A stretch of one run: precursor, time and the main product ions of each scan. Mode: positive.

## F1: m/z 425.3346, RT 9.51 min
Main peaks (>10%): 222.1108 240.1219 278.1734 194.1166 296.1837 408.3077 223.1147 279.1762
Other peaks (<10%): 241.1243 409.3091 334.2355 176.1045 167.1068 212.1257

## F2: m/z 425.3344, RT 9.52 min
Main peaks (>10%): 222.1113 240.1225 278.1734 296.1837 223.1137 408.3091 194.1175
Other peaks (<10%): 279.1771 241.1253 176.1054 212.1264 334.2350 409.3143 167.1059

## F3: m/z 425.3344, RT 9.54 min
Main peaks (>10%): 222.1119 240.1221 278.1742 296.1845 223.1147 194.1165 408.3106 279.1776
Other peaks (<10%): 241.1244 176.1065 212.1269 334.2371 409.3134 167.1056

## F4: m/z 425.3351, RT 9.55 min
Main peaks (>10%): 222.1123 240.1225 278.1745 296.1837 408.3109 223.1145 194.1165
Other peaks (<10%): 279.1774 241.1244 176.1058 334.2363 212.1272 409.3150 167.1063

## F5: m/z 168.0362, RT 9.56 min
Main peaks (>10%): 151.0109 125.0905 108.9994 151.0957 126.0529
Other peaks (<10%): 126.0672 105.0489 151.0371 116.1072 124.0900 107.0632 82.0289 139.1091 130.0319

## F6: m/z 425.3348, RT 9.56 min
Main peaks (>10%): 222.1119 240.1226 278.1738 223.1148 408.3102 296.1841 194.1169
Other peaks (<10%): 279.1774 241.1258 334.2372 176.1063 212.1281 409.3129 167.1068

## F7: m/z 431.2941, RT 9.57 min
Main peaks (>10%): 431.2964 269.1369 195.0642 227.0894 270.1425 213.0754 283.1522
Other peaks (<10%): 185.0800 241.1409 255.1563 149.0594 199.0977 381.2624 371.2208

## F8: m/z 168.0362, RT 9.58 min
Main peaks (>10%): 151.0109 151.0944 125.0861 75.0581 151.0371 82.0253 133.0837 120.0490 152.0060
Other peaks (<10%): 84.0503 109.0613 150.0615 121.0989 124.0900

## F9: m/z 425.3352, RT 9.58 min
Main peaks (>10%): 222.1119 240.1220 278.1744 223.1154 296.1846 194.1177 408.3107
Other peaks (<10%): 241.1258 279.1768 176.1064 334.2354 212.1279 409.3119 167.1060

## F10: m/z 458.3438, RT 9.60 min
Main peaks (>10%): 199.0598 181.0488 311.1840
Other peaks (<10%): 200.0633 109.0643 182.0561 423.3079 312.1844 441.3175 113.1330 153.0546 137.0610 424.3146 183.0555

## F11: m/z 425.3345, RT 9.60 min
Main peaks (>10%): 222.1116 240.1220 278.1737 194.1171 223.1146 408.3090 296.1837
Other peaks (<10%): 279.1776 241.1251 334.2363 176.1066 212.1267 409.3130 167.1059

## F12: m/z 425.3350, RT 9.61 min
Main peaks (>10%): 222.1116 240.1222 278.1739 408.3099 223.1150 194.1166 296.1841
Other peaks (<10%): 241.1251 176.1054 334.2355 279.1778 409.3137 212.1263 297.1891

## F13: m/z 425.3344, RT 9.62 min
Main peaks (>10%): 222.1120 240.1219 278.1743 408.3097 296.1851 223.1149 194.1167
Other peaks (<10%): 334.2366 241.1254 279.1758 212.1280 176.1071 409.3127 167.1047

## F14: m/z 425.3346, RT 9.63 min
Main peaks (>10%): 222.1117 240.1225 278.1736 408.3101 223.1147 296.1833 194.1168
Other peaks (<10%): 334.2355 241.1267 279.1772 176.1069 212.1260 409.3141 167.1050

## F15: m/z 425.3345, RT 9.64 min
Main peaks (>10%): 222.1121 240.1220 278.1735 408.3109 296.1850 223.1149 194.1166
Other peaks (<10%): 241.1256 334.2373 279.1762 176.1058 212.1281 409.3136 167.1068

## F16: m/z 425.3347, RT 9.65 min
Main peaks (>10%): 222.1117 240.1226 278.1735 408.3098 296.1848 223.1136 194.1163
Other peaks (<10%): 279.1768 241.1249 334.2373 212.1273 409.3152 237.1093 176.1065

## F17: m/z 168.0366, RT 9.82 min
Main peaks (>10%): 151.0115 168.0370 151.0372 150.0613 125.0818 151.0918
Other peaks (<10%): 97.0749 107.0711 124.0874 127.0879 111.0420 150.0245 109.0618 126.0882

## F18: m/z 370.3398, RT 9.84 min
Main peaks (>10%): 310.3082 311.3118 293.2832
Other peaks (<10%): 275.2751 97.1014 294.2808 111.1176 100.0757 83.0885 135.1157 114.0950 95.0856 156.1348 149.1321

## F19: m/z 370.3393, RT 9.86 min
Main peaks (>10%): 310.3082 311.3123 293.2834
Other peaks (<10%): 275.2709 135.1155 97.1020 142.1208 109.1008 111.1167 149.1274 276.2733 312.3180 83.0887 127.0367

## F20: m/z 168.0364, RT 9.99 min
Main peaks (>10%): 151.0121 168.0368 125.0882 108.9986 109.0634 123.0805
Other peaks (<10%): 151.0900 140.0640 126.0840 75.9233 138.0582 96.0438 122.0742 126.0639

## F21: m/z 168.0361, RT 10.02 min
Main peaks (>10%): 151.0105 168.0369 151.0946 126.0885 82.0270
Other peaks (<10%): 134.0725 150.0663 108.0113 109.0073 89.0557 140.1001 127.0771 151.0590 126.1042

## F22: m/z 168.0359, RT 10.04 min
Main peaks (>10%): 151.0123 168.0359 151.0948
Other peaks (<10%): 123.0844 150.0661 126.0662 108.0568 133.0708 72.0831 164.2011 109.0634 121.1076 116.8558 127.1264

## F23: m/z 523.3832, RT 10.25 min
Main peaks (>10%): 463.3525 464.3547 481.3641 482.3663 83.0238
Other peaks (<10%): 465.3608 523.3873 504.3746 463.4423 83.0387 483.3518

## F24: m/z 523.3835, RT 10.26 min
Main peaks (>10%): 463.3541 481.3630 464.3581 83.0230 482.3657
Other peaks (<10%): 465.3625 523.3848 483.3732 464.4123 504.3825

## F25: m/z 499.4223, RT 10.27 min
Main peaks (>10%): 441.3746 457.1188 458.1245 128.1469 499.4268 260.2447 480.3221 191.1075 310.1694 332.1765 331.1917 459.1248 457.1869 350.1888

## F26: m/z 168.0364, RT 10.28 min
Main peaks (>10%): 151.0111 168.0363 150.0706 125.0918 125.1059 89.0597
Other peaks (<10%): 109.0780 151.1300 152.0778 152.0061 133.1122 140.1096 126.0820 110.0934

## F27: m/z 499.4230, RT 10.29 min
Main peaks (>10%): 457.1325 441.3632 442.3690 260.2372 128.1487 350.1797 310.1623 397.1502 480.3323 332.1822 259.2388 481.3412 195.1831 459.1208

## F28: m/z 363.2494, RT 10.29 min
Main peaks (>10%): 149.0233 363.2487 150.0247 99.1176
Other peaks (<10%): 167.0344 149.0529 265.1381 72.0824 266.1468 133.0950 247.1276 72.0512 139.1138 113.0730

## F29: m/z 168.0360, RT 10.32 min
Main peaks (>10%): 151.0118 125.0878 168.0388 150.0647 80.0506
Other peaks (<10%): 109.0010 74.0335 150.0224 82.0306 151.1004 84.9620 146.0295 126.0907 124.0920

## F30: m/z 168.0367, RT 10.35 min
Main peaks (>10%): 151.0133 168.0377 125.0867 151.0966 122.0729 151.0596
Other peaks (<10%): 124.0902 150.0646 84.0646 120.8340 123.0775 151.1173 153.1572 86.0426

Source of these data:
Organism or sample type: Euphorbia fiherenensis
Instrument: Maxis II q-TOF
Preparation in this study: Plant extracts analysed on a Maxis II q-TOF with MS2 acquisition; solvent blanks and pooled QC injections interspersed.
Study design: Untargeted LC-MS/MS profiling of various Euphorbia species and plant parts (stems, trunks, pools) with QC and solvent blank runs. The design compares species, with no intervention.
Material: trunk
Study: Various plant parts
